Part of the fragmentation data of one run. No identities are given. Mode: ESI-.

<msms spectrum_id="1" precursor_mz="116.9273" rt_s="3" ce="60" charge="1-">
<mzs>99.9244 116.9272 100.9245</mzs>
<intensities>100 19 9</intensities>
</msms>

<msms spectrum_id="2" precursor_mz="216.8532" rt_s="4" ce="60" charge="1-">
<mzs>61.9869 124.8900 99.9244 116.9273 122.8932</mzs>
<intensities>100 90 51 5 3</intensities>
</msms>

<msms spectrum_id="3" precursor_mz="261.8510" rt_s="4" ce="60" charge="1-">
<mzs>99.9245 87.9238 184.0994 103.9190 243.8056 231.1004 115.8462 92.0149 50.9705</mzs>
<intensities>100 21 13 13 13 12 11 11 10</intensities>
</msms>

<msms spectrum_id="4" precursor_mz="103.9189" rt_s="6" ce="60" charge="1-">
<mzs>103.9188 87.9239 99.7433 56.6570</mzs>
<intensities>100 83 5 4</intensities>
</msms>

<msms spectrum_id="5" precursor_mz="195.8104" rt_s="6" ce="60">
<mzs>103.9188 61.9869</mzs>
<intensities>100 20</intensities>
</msms>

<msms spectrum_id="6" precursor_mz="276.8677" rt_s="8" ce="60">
<mzs>61.9869 138.8879 122.8930 80.9565 123.0052</mzs>
<intensities>100 96 26 22 19</intensities>
</msms>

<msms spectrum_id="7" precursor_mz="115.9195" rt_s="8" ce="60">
<mzs>99.9244</mzs>
<intensities>100</intensities>
</msms>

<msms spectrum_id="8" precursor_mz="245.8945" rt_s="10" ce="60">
<mzs>61.9870</mzs>
<intensities>100</intensities>
</msms>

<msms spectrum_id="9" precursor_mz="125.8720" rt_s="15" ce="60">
<mzs>62.3899 79.1941 70.8523 80.9460 67.6587 53.3405</mzs>
<intensities>100 95 93 93 91 89</intensities>
</msms>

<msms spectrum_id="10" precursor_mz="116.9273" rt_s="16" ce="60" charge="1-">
<mzs>99.9244 116.9272 100.9244</mzs>
<intensities>100 18 10</intensities>
</msms>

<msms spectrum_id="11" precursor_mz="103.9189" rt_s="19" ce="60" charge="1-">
<mzs>103.9189 87.9240 78.8871 65.0585</mzs>
<intensities>100 67 5 4</intensities>
</msms>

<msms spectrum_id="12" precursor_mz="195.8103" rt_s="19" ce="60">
<mzs>103.9188 61.9869</mzs>
<intensities>100 20</intensities>
</msms>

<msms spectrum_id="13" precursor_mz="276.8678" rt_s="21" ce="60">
<mzs>138.8878 122.8926 111.9731 259.8134 61.9866 79.0961</mzs>
<intensities>100 31 30 27 26 25</intensities>
</msms>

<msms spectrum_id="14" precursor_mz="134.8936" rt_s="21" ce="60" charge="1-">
<mzs>92.3423 82.8586 87.8315 63.0254 57.7512 51.6352</mzs>
<intensities>100 65 64 63 62 49</intensities>
</msms>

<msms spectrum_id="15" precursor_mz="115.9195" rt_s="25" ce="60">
<mzs>99.9244</mzs>
<intensities>100</intensities>
</msms>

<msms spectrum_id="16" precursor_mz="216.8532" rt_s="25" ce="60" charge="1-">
<mzs>124.8899 61.9869 99.9241 116.9272</mzs>
<intensities>100 90 24 4</intensities>
</msms>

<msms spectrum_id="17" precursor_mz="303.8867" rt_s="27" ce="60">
<mzs>86.8788 90.4065 103.4134 77.6229 105.5650 51.6865 50.5270</mzs>
<intensities>100 98 91 89 88 84 83</intensities>
</msms>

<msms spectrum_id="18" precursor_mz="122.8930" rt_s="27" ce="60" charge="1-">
<mzs>87.9240 92.3439 73.2333 115.3032 63.2944 94.6840 53.8868 55.7168 50.7985</mzs>
<intensities>100 21 14 13 12 12 12 11 11</intensities>
</msms>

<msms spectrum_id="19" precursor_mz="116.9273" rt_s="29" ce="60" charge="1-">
<mzs>99.9244 116.9273 100.9246</mzs>
<intensities>100 17 10</intensities>
</msms>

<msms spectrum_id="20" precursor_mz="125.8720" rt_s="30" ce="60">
<mzs>92.3434 108.3515 78.2568 78.6289 72.9740 51.7173</mzs>
<intensities>100 72 60 58 56 53</intensities>
</msms>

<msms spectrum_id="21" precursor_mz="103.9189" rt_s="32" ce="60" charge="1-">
<mzs>103.9188 87.9239 92.3424 74.0454 76.4125 79.1995 76.7848 80.8074</mzs>
<intensities>100 71 5 5 4 4 4 4</intensities>
</msms>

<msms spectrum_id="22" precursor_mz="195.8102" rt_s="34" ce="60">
<mzs>103.9189 61.9869</mzs>
<intensities>100 20</intensities>
</msms>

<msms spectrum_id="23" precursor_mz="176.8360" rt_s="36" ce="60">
<mzs>92.3428 94.9913 104.5885 61.1158 58.4017</mzs>
<intensities>100 95 86 74 73</intensities>
</msms>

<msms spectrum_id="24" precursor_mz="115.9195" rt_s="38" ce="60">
<mzs>99.9244 97.9300</mzs>
<intensities>100 3</intensities>
</msms>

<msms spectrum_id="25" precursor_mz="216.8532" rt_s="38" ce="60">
<mzs>124.8899 61.9870 99.9245</mzs>
<intensities>100 61 15</intensities>
</msms>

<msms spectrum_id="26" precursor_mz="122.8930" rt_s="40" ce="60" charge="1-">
<mzs>87.9239 92.3439 88.8991 98.2470 67.0064 52.8200</mzs>
<intensities>100 45 23 21 20 17</intensities>
</msms>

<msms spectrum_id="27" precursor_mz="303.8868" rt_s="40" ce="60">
<mzs>92.3450 92.3400 58.2982</mzs>
<intensities>100 93 82</intensities>
</msms>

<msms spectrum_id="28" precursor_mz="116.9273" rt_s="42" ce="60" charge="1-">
<mzs>99.9244 116.9274 100.9246</mzs>
<intensities>100 15 8</intensities>
</msms>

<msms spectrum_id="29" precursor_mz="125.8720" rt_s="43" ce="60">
<mzs>92.3433 69.6938 115.9849 90.8419 115.9943 66.2164 79.0858</mzs>
<intensities>100 60 59 56 55 52 52</intensities>
</msms>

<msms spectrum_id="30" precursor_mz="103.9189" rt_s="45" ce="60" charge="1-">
<mzs>103.9188 87.9239 92.3425 73.7470 85.2763 91.9841 74.6300 85.7676 50.5094</mzs>
<intensities>100 66 4 4 4 4 4 4 3</intensities>
</msms>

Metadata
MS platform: Thermo Q Exactive Orbitrap
Run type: pooled QC
Run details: material: Feces; duration: 2 weeks; chromatography: Reversed phase; ACQUITY UPLC HSS T3 (100 x 2.1mm, 1.8um)
Study: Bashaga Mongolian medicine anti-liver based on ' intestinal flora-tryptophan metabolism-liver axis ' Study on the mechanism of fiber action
